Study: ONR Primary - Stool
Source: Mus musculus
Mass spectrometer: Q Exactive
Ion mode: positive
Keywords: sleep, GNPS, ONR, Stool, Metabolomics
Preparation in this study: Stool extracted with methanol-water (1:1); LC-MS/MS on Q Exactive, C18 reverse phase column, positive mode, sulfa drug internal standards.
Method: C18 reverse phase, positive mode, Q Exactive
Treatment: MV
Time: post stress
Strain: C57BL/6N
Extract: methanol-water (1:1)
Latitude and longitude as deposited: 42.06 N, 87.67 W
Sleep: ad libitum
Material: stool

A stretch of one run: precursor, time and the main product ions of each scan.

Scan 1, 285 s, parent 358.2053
mz_array = np.array([56.9653, 311.2762, 317.1783, 318.1805, 333.1733, 335.1889, 336.1923, 353.1997, 358.2050])
intensity_array = np.array([45, 47, 524, 51, 27, 999, 82, 127, 42])

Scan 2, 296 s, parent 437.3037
mz_array = np.array([81.0700, 93.0699, 95.0855, 105.0699, 107.0855, 109.1008, 119.0855, 121.1010, 133.1014, 135.1166, 145.1014, 147.1173, 149.1326, 157.1012, 159.1169, 161.1323, 163.1481, 171.1169, 173.1323, 175.1481, 185.1330, 187.1482, 189.1637, 199.1484, 201.1636, 204.1751, 253.1918, 419.2901])
intensity_array = np.array([319, 285, 513, 217, 411, 237, 483, 373, 387, 251, 378, 309, 273, 228, 999, 387, 184, 210, 398, 528, 368, 722, 360, 220, 330, 215, 214, 226])

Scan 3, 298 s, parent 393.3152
mz_array = np.array([81.0699, 93.0702, 95.0855, 105.0698, 107.0855, 109.1012, 119.0854, 121.1013, 133.1012, 135.1169, 145.1013, 147.1173, 149.1331, 157.1019, 159.1167, 161.1330, 163.1486, 171.1168, 173.1327, 175.1482, 185.1324, 187.1483, 189.1633, 191.1437, 199.1488, 201.1633, 213.1644, 393.3176])
intensity_array = np.array([295, 143, 461, 264, 264, 348, 451, 262, 232, 172, 455, 162, 126, 150, 339, 191, 161, 228, 565, 275, 262, 999, 224, 145, 153, 373, 119, 924])

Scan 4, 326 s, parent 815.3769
mz_array = np.array([62.9821, 69.0997, 103.1144, 126.9438, 196.8091, 323.1954, 331.2216, 355.2222, 419.1831, 420.1880, 770.5879])
intensity_array = np.array([376, 21, 21, 39, 23, 275, 43, 405, 999, 40, 29])

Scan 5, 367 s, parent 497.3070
mz_array = np.array([69.0702, 71.0857, 81.0702, 87.0206, 88.0395, 95.0854, 97.1012, 132.9642, 183.8078, 258.2413, 313.2716, 497.3005])
intensity_array = np.array([58, 74, 81, 65, 104, 144, 82, 72, 64, 72, 73, 999])

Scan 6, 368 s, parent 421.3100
mz_array = np.array([81.0701, 93.0701, 95.0854, 107.0853, 109.1008, 119.0855, 121.1009, 131.0860, 133.1008, 145.1011, 147.1163, 159.1171, 161.1320, 163.1484, 173.1322, 175.1478, 177.1645, 183.1172, 185.1322, 187.1478, 189.1631, 199.1479, 201.1625, 213.1642, 229.1232, 231.1387, 233.1531, 421.3068])
intensity_array = np.array([274, 160, 475, 254, 253, 389, 391, 178, 276, 451, 286, 248, 397, 201, 358, 348, 262, 191, 617, 672, 295, 441, 233, 190, 192, 193, 294, 999])

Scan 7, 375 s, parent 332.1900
mz_array = np.array([66.0834, 67.0547, 81.0698, 89.0737, 89.9409, 107.0491, 109.1010, 169.9810, 277.1437, 319.9842, 332.1917])
intensity_array = np.array([145, 161, 150, 139, 151, 146, 202, 163, 556, 157, 999])

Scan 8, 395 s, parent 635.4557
mz_array = np.array([134.0600, 207.2191, 243.0903, 319.1948, 337.2044, 338.2078, 355.2141, 356.2199, 524.2331, 563.9675])
intensity_array = np.array([28, 22, 139, 278, 999, 78, 371, 20, 26, 22])

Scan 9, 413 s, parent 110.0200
mz_array = np.array([67.0545, 72.9372, 77.9988, 86.0063, 87.0040, 88.0041, 90.9475, 96.0092, 97.0094])
intensity_array = np.array([59, 36, 147, 30, 999, 65, 28, 78, 29])

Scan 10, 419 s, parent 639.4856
mz_array = np.array([321.1719, 321.2096, 322.2120, 339.2204, 340.2233, 357.2310, 358.2328, 375.2410, 639.4832])
intensity_array = np.array([22, 534, 44, 999, 59, 599, 21, 49, 96])

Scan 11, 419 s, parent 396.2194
mz_array = np.array([71.0859, 81.0697, 107.0854, 115.0117, 271.0833, 308.0674, 333.1502, 335.1660, 337.1819, 338.1852, 353.1772, 355.1926])
intensity_array = np.array([25, 38, 28, 27, 28, 35, 63, 351, 999, 95, 31, 436])

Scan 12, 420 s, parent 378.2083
mz_array = np.array([72.9372, 257.0825, 331.1357, 333.1501, 335.1667, 336.1688, 337.1818, 338.1842, 353.1775, 355.1930, 378.2092])
intensity_array = np.array([24, 29, 28, 62, 433, 21, 999, 84, 28, 435, 64])

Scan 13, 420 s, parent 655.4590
mz_array = np.array([66.0330, 73.8806, 83.0490, 92.0831, 92.0963, 106.9927, 164.2025, 335.1657, 336.1692, 337.1818, 338.1790, 355.1932, 506.2812, 508.0171])
intensity_array = np.array([50, 58, 67, 48, 53, 50, 60, 119, 66, 999, 85, 537, 62, 70])

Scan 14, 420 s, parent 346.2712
mz_array = np.array([194.1379, 346.2716])
intensity_array = np.array([6, 999])

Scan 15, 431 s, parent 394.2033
mz_array = np.array([64.0122, 69.0700, 72.9374, 81.0699, 99.0665, 109.1007, 322.1996, 349.1445, 351.1616, 353.1776, 369.1726, 371.1870, 372.1891])
intensity_array = np.array([22, 25, 24, 36, 29, 25, 25, 33, 225, 469, 35, 999, 44])

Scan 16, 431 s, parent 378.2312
mz_array = np.array([83.0552, 109.1011, 191.9615, 214.1846, 214.9042, 277.3225, 337.2040, 355.2155, 356.2177, 368.9360, 373.2260])
intensity_array = np.array([28, 32, 30, 30, 38, 32, 650, 999, 66, 31, 115])

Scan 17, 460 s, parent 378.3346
mz_array = np.array([55.9196, 65.0055, 107.0854, 145.1018, 173.1304, 187.1480, 201.1651, 332.8615, 378.3333])
intensity_array = np.array([37, 46, 56, 48, 43, 226, 45, 47, 999])

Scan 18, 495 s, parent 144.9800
mz_array = np.array([62.9294, 103.9554, 121.9660, 144.9819])
intensity_array = np.array([195, 100, 999, 51])

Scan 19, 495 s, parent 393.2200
mz_array = np.array([62.0277, 72.9373, 81.0698, 192.1668, 307.1358, 309.1505, 311.1649, 325.1435, 327.1619, 329.1765, 330.1797, 347.1875, 348.1902, 352.1956, 356.6593, 362.3695])
intensity_array = np.array([20, 27, 21, 22, 146, 208, 232, 30, 114, 999, 52, 333, 40, 44, 23, 24])

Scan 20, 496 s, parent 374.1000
mz_array = np.array([72.8868, 73.0470, 75.0438, 81.0701, 91.0573, 92.0564, 92.0613, 93.0542, 108.9104, 121.9311, 131.8417, 266.7059, 270.9762, 285.0094, 286.0102, 287.0069, 288.0070, 301.0589, 357.0670, 358.0687])
intensity_array = np.array([26, 370, 42, 29, 999, 47, 27, 252, 27, 24, 25, 28, 102, 89, 58, 448, 110, 35, 303, 55])

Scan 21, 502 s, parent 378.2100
mz_array = np.array([72.9374, 73.9845, 99.9520, 110.1251, 113.0622, 141.8870, 216.2488, 333.1520, 335.1664, 337.1815, 338.1827, 352.8670, 355.1930])
intensity_array = np.array([81, 42, 50, 56, 49, 63, 75, 87, 523, 999, 81, 67, 806])

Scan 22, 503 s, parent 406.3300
mz_array = np.array([81.0699, 95.0854, 107.0855, 119.0854, 145.1010, 159.1171, 161.1323, 163.1484, 177.1644, 187.1482, 199.1485, 201.1644, 203.1801, 210.9968, 213.1639, 215.1799, 258.8241, 360.3234, 360.3674, 361.3277, 406.3285])
intensity_array = np.array([24, 24, 37, 30, 42, 95, 21, 29, 35, 51, 24, 153, 31, 21, 25, 80, 21, 999, 39, 122, 938])

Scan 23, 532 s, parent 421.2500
mz_array = np.array([68.9223, 72.1007, 198.1652, 226.9084, 289.2681, 335.1666, 337.1821, 338.1859, 339.1978, 353.1781, 355.1922, 357.2087, 358.2140, 375.2211, 380.1458])
intensity_array = np.array([32, 36, 38, 43, 39, 188, 348, 48, 366, 47, 162, 999, 63, 261, 41])

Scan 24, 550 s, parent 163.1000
mz_array = np.array([55.9347, 71.9294, 72.9373, 90.9476, 99.9479, 113.9636, 122.0709, 131.9741, 133.9533, 154.9897, 163.0975])
intensity_array = np.array([28, 38, 293, 149, 26, 999, 29, 382, 26, 33, 311])

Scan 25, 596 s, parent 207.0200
mz_array = np.array([115.9640, 116.9718, 133.9747, 165.9912, 184.0012])
intensity_array = np.array([999, 55, 275, 79, 103])

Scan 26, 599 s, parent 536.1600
mz_array = np.array([73.0470, 91.0574, 149.0445, 167.0553, 223.0638, 225.0434, 230.1409, 239.0950, 281.0522, 283.0303, 299.0611, 300.0632, 337.2805, 344.9767, 359.0290, 415.0396, 509.6139, 534.5978])
intensity_array = np.array([128, 199, 135, 398, 39, 34, 22, 43, 108, 67, 999, 109, 20, 157, 93, 93, 21, 23])

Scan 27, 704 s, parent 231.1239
mz_array = np.array([107.0602, 124.0866, 148.0865, 149.0708, 149.0822, 150.0663, 150.0767, 172.0868, 179.1160, 188.1173, 189.1134, 190.0969, 190.1103, 231.1220])
intensity_array = np.array([83, 47, 503, 192, 155, 91, 111, 65, 40, 57, 374, 163, 77, 999])

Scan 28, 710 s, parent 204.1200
mz_array = np.array([72.9373, 90.9476, 112.9665, 113.9636, 122.0712, 130.9775, 131.9741, 154.9899, 163.0977, 187.0977])
intensity_array = np.array([80, 27, 109, 999, 47, 29, 380, 88, 26, 25])

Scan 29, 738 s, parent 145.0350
mz_array = np.array([62.9293, 78.9971, 84.9597, 97.0075, 102.9702, 103.9555, 104.0083, 121.9660, 122.0190])
intensity_array = np.array([59, 20, 247, 84, 34, 23, 27, 273, 999])
